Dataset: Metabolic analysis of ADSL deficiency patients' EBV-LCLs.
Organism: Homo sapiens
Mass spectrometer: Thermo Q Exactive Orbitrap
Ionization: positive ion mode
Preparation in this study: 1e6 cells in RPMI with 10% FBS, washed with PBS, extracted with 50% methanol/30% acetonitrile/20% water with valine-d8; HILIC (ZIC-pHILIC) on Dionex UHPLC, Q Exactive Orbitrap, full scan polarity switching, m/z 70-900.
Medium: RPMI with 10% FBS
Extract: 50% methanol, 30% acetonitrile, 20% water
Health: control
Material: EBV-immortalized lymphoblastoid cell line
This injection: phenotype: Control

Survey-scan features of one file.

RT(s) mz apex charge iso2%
267 205.119 1.4e5 - -
267 189.073 1.3e5 - -
267 102.068 1.2e5 - -
267 328.160 1.2e5 - -
267 296.051 8.6e4 - -
269 251.123 2.3e5 - -
269 164.067 1.0e5 - -
269 133.076 9.7e4 - -
269 130.065 8.0e4 - -
270 118.082 9.0e5 - -
270 139.018 3.9e5 - -
270 118.071 2.6e5 - -
270 103.087 1.0e5 - -
270 252.159 8.6e4 - -
270 182.118 8.2e4 - -
271 118.050 3.3e5 - -
271 98.984 2.8e5 - -
271 184.064 2.4e5 - -
271 101.060 1.6e5 - -
271 338.160 1.4e5 - -
272 118.099 7.1e5 - -
272 118.073 6.9e5 - -
272 132.086 1.7e5 - -
272 204.091 1.1e5 - -
272 406.203 1.1e5 - -
272 118.064 9.7e4 - -
274 120.093 2.0e5 - -
274 185.092 1.7e5 - -
274 333.189 1.0e5 - -
275 120.090 7.3e5 - -
275 118.052 5.1e5 - -
275 216.058 3.7e5 - -
275 120.102 3.2e5 - -
275 118.096 2.8e5 - -
275 282.030 1.6e5 - -
275 113.071 1.0e5 - -
276 119.083 6.6e5 - -
276 118.093 3.4e5 - -
276 235.165 1.7e5 - -
276 483.408 1.1e5 - -
277 186.113 1.7e5 - -
277 123.040 1.3e5 - -
277 418.316 1.1e5 - -
277 223.169 1.1e5 - -
279 140.068 7.7e5 - -
279 132.106 4.5e5 - -
279 74.096 3.6e5 - -
279 176.066 2.6e5 - -
279 343.190 2.5e5 - -
279 176.139 2.2e5 - -
279 132.143 2.1e5 - -
279 514.312 2.1e5 - -
279 174.132 1.9e5 - -
279 156.138 1.7e5 - -
279 288.192 1.5e5 - -
279 320.243 1.4e5 - -
279 174.992 1.1e5 - -
279 329.142 1.0e5 - -
279 184.133 1.0e5 - -
280 370.234 6.6e5 1 -
280 82.053 5.7e5 - -
280 132.097 5.2e5 - -
280 166.107 4.2e5 - -
280 105.074 3.2e5 - -
280 132.109 2.1e5 - -
280 132.120 1.4e5 - -
280 245.149 1.3e5 - -
280 387.153 1.1e5 - -
280 220.182 8.7e4 - -
281 307.044 8.8e5 1 -
281 111.117 5.9e5 - -
281 95.060 5.1e5 - -
281 215.125 3.6e5 - -
281 460.100 3.3e5 - -
281 315.158 2.6e5 - -
281 458.103 2.5e5 - -
281 118.077 2.4e5 - -
281 156.042 1.4e5 - -
281 95.024 1.3e5 - -
281 132.112 1.1e5 - -
281 288.253 1.1e5 - -
281 115.075 1.0e5 - -
281 130.123 9.6e4 - -
281 224.186 9.2e4 - -
281 202.118 9.0e4 - -
281 89.079 9.0e4 - -
281 273.134 8.6e4 - -
281 462.096 8.5e4 - -
282 125.090 6.7e5 - -
282 118.100 5.6e5 - -
282 118.074 5.6e5 - -
282 118.123 3.3e5 - -
282 132.087 3.0e5 - -
282 132.118 2.9e5 - -
282 102.128 2.8e5 - -
282 132.060 1.8e5 - -
282 132.145 1.4e5 - -
282 212.128 1.3e5 - -
282 118.065 1.1e5 - -
282 232.118 9.8e4 - -
282 212.064 9.4e4 - -
282 101.074 8.8e4 - -
282 181.122 8.6e4 - -
282 211.144 7.9e4 - -
284 332.096 6.5e5 1 -
284 132.097 4.6e5 - -
284 210.170 1.5e5 - -
284 222.170 1.3e5 - -
284 117.066 1.0e5 - -
284 159.028 9.6e4 - -
285 139.018 3.7e5 - -
285 152.047 2.0e5 - -
285 215.094 1.5e5 - -
285 331.249 1.1e5 - -
285 173.081 8.4e4 - -
286 502.157 1.7e5 - -
286 188.128 1.2e5 - -
286 520.332 9.0e4 - -
286 231.134 8.3e4 - -
288 213.123 5.4e5 1 -
288 164.092 2.4e5 - -
288 198.185 1.3e5 - -
288 215.103 1.2e5 - -
288 200.201 1.1e5 - -
288 214.117 9.4e4 - -
288 168.102 8.7e4 - -
289 336.311 1.2e5 - -
289 124.059 1.2e5 - -
289 179.128 8.9e4 - -
290 152.054 7.3e5 - -
290 226.068 1.2e5 - -
290 121.040 1.2e5 - -
290 150.052 1.2e5 - -
290 183.113 8.1e4 - -
291 151.062 9.1e5 1 -
291 102.055 2.2e5 - -
291 546.488 1.0e5 - -
291 188.055 9.6e4 - -
291 190.957 8.1e4 - -
293 104.053 7.1e5 - -
293 148.043 2.9e5 - -
293 270.181 1.7e5 - -
293 157.061 1.2e5 - -
293 102.037 1.1e5 - -
293 150.064 8.1e4 - -
294 151.058 1.2e5 - -
294 395.356 1.1e5 - -
295 248.149 4.7e5 - -
295 205.082 2.6e5 - -
295 234.015 2.2e5 - -
295 256.059 1.4e5 - -
295 299.986 1.1e5 - -
295 187.999 9.6e4 - -
295 101.074 8.4e4 - -
296 105.042 2.9e5 - -
296 194.022 1.5e5 - -
296 105.954 9.9e4 - -
296 258.108 8.9e4 - -
298 117.139 6.5e5 - -
298 203.139 4.1e5 - -
298 98.984 2.6e5 - -
298 295.166 1.4e5 - -
298 142.117 8.1e4 - -
299 155.054 3.1e5 - -
299 89.071 1.2e5 - -
299 358.050 1.0e5 - -
299 208.119 9.1e4 - -
299 101.074 8.1e4 - -
300 228.098 1.2e5 - -
302 254.139 9.9e4 - -
302 194.129 8.1e4 - -
303 111.067 3.3e5 - -
303 98.984 2.7e5 - -
303 110.071 8.9e4 - -
303 174.124 8.0e4 - -
304 223.129 3.2e5 - -
304 112.087 3.0e5 - -
304 244.079 2.4e5 - -
304 222.097 9.6e4 - -
304 127.123 8.3e4 - -
304 119.016 7.9e4 - -
308 200.173 2.1e5 - -
308 132.066 1.0e5 - -
309 274.910 1.5e5 - -
309 112.076 1.2e5 - -
309 194.048 1.0e5 - -
309 192.087 8.7e4 - -
309 131.118 8.1e4 - -
309 211.108 8.0e4 - -
310 168.946 3.2e5 - -
310 249.061 1.1e5 - -
312 250.118 7.9e4 - -
313 239.089 1.1e5 - -
313 261.144 1.1e5 - -
313 171.120 8.9e4 - -
313 275.258 8.7e4 - -
313 146.060 7.8e4 - -
314 98.984 2.6e5 - -
314 138.055 2.5e5 - -
314 240.096 1.5e5 - -
314 159.076 9.3e4 - -
315 182.048 1.7e5 - -
315 194.102 1.4e5 - -
315 218.114 1.3e5 - -
315 191.128 8.7e4 - -
317 170.118 3.4e5 - -
317 122.081 3.3e5 - -
317 159.092 2.8e5 - -
317 199.105 2.4e5 - -
317 204.087 2.3e5 - -
317 286.201 9.4e4 - -
317 130.065 8.5e4 - -
318 139.073 9.1e4 - -
319 229.155 4.9e5 1 -
320 251.000 3.9e5 - -
320 98.984 2.7e5 - -
320 280.165 1.3e5 - -
322 133.134 8.0e5 1 -
322 296.918 1.1e5 - -
322 202.922 7.8e4 - -
323 430.071 9.5e4 - -
323 181.122 8.0e4 - -
324 318.900 9.0e4 - -
324 190.957 8.3e4 - -
328 205.118 4.4e5 - -
328 162.113 2.0e5 - -
329 296.052 1.3e5 - -
329 362.023 7.9e4 - -
331 212.033 8.8e4 - -
332 112.051 5.5e5 - -
332 234.918 3.1e5 - -
332 309.204 1.1e5 - -
333 244.093 6.3e5 1 -
333 127.050 6.2e5 - -
333 266.075 3.7e5 - -
333 98.984 2.7e5 - -
333 229.141 1.1e5 - -
334 169.134 8.3e4 - -
334 171.120 8.1e4 - -
336 283.175 9.0e4 - -
337 126.137 8.9e5 - -
337 101.067 9.1e4 - -
337 145.134 8.1e4 - -
338 134.118 4.8e5 - -
338 139.050 1.6e5 - -
338 101.107 1.5e5 - -
338 188.958 9.2e4 - -
338 188.027 8.2e4 - -
339 98.984 2.9e5 - -
339 204.134 1.5e5 - -
341 190.127 1.3e5 - -
341 186.222 1.0e5 - -
341 284.134 1.0e5 - -
342 200.128 9.1e4 - -
342 151.087 8.1e4 - -
342 140.070 7.8e4 - -
343 217.107 6.3e5 - -
343 126.055 4.0e5 - -
343 142.123 1.3e5 - -
343 158.118 1.3e5 - -
343 223.169 1.2e5 - -
343 258.109 1.0e5 - -
343 228.084 9.9e4 - -
343 220.182 8.9e4 - -
343 296.150 8.2e4 - -
343 181.097 7.9e4 - -
345 141.114 9.5e5 - -
345 173.092 5.6e5 1 -
345 186.076 2.0e5 - -
345 224.113 1.1e5 - -
345 268.154 1.0e5 - -
345 130.123 9.0e4 - -
345 171.105 8.7e4 - -
345 158.096 8.0e4 - -
346 130.050 1.6e5 - -
346 126.066 8.9e4 - -
346 120.066 7.9e4 - -
347 360.047 1.3e5 - -
347 178.107 1.0e5 - -
347 611.184 8.7e4 - -
347 161.092 8.4e4 - -
347 98.071 7.8e4 - -
348 152.057 6.5e5 - -
348 126.055 3.6e5 - -
348 113.035 9.5e4 - -
350 134.081 1.4e5 - -
350 153.091 8.5e4 - -
350 174.076 8.5e4 - -
351 190.013 1.6e5 - -
351 212.081 1.0e5 - -
351 247.129 8.8e4 - -
352 215.065 1.4e5 - -
352 139.050 1.4e5 - -
352 143.118 1.2e5 - -
352 215.101 1.2e5 - -
352 174.992 8.3e4 - -
353 780.633 1.3e5 - -
353 439.382 1.1e5 - -
353 188.054 1.0e5 - -
355 72.081 9.0e5 1 -
355 316.057 8.5e4 - -
356 126.131 4.5e5 - -
356 452.137 3.4e5 - -
356 98.984 2.4e5 - -
356 126.121 2.4e5 - -
356 212.103 2.0e5 - -
356 367.144 1.8e5 - -
356 257.074 1.8e5 - -
356 202.043 1.1e5 - -
356 166.072 8.6e4 - -
357 159.113 3.7e5 - -
357 118.091 1.3e5 - -
357 212.063 1.2e5 - -
357 162.050 9.6e4 - -
358 203.139 4.8e5 1 -
358 212.106 2.2e5 - -
358 356.218 2.2e5 - -
358 760.584 2.2e5 - -
358 337.224 2.2e5 - -
358 126.176 1.7e5 - -
358 401.247 1.2e5 - -
358 126.112 1.2e5 - -
358 788.614 1.1e5 - -
358 412.351 1.1e5 - -
358 444.087 9.9e4 - -
358 119.083 9.5e4 - -
360 126.140 5.0e5 - -
360 168.166 3.3e5 - -
360 214.099 3.1e5 - -
360 196.080 2.5e5 - -
360 212.085 2.5e5 - -
360 126.097 2.5e5 - -
360 212.087 2.2e5 - -
360 126.175 2.1e5 - -
360 166.107 1.8e5 - -
360 786.599 1.4e5 - -
360 126.118 1.4e5 - -
360 288.253 1.3e5 - -
360 126.146 1.1e5 - -
360 87.044 1.1e5 - -
360 242.139 1.0e5 - -
360 154.134 1.0e5 - -
360 208.119 9.9e4 - -
361 126.129 2.3e5 - -
361 126.146 2.1e5 - -
361 276.065 1.6e5 - -
361 126.154 1.5e5 - -
361 212.081 1.0e5 - -
361 84.057 8.5e4 - -
361 80.133 8.2e4 - -
361 312.180 7.9e4 - -
362 206.102 3.0e5 - -
362 317.211 1.7e5 - -
362 381.188 1.5e5 - -
362 456.131 1.3e5 - -
362 537.165 1.1e5 - -
362 761.586 1.1e5 - -
362 365.207 1.0e5 - -
363 170.100 5.6e5 - -
363 130.086 5.4e5 - -
363 127.134 5.3e5 - -
363 103.125 5.2e5 - -
363 210.093 4.3e5 1 -
363 454.134 3.4e5 - -
363 508.347 2.9e5 1 -
363 314.179 1.1e5 - -
363 251.175 9.7e4 - -
363 273.134 8.9e4 - -
363 318.155 8.5e4 - -
363 196.097 8.5e4 - -
365 79.125 3.0e5 - -
365 237.911 1.1e5 - -
366 126.132 8.5e5 - -
366 126.152 2.6e5 - -
366 220.106 1.5e5 - -
366 438.305 1.0e5 - -
366 199.108 1.0e5 - -
366 401.193 9.2e4 - -
367 191.111 2.5e5 - -
367 366.284 1.1e5 - -
367 212.112 8.3e4 - -
368 224.128 2.4e5 - -
368 191.082 1.0e5 - -
368 172.110 9.9e4 - -
368 172.133 9.9e4 - -
368 394.189 9.5e4 - -
368 140.068 9.3e4 - -
368 113.071 8.9e4 - -
368 455.137 8.5e4 - -
370 203.103 1.7e5 - -
370 244.129 1.5e5 - -
370 306.181 1.4e5 - -
370 228.059 8.1e4 - -
371 98.984 2.8e5 - -
371 176.092 2.2e5 - -
371 252.144 1.9e5 - -
371 117.091 9.9e4 - -
371 280.154 8.3e4 - -
371 177.055 8.1e4 - -
371 126.100 8.0e4 - -
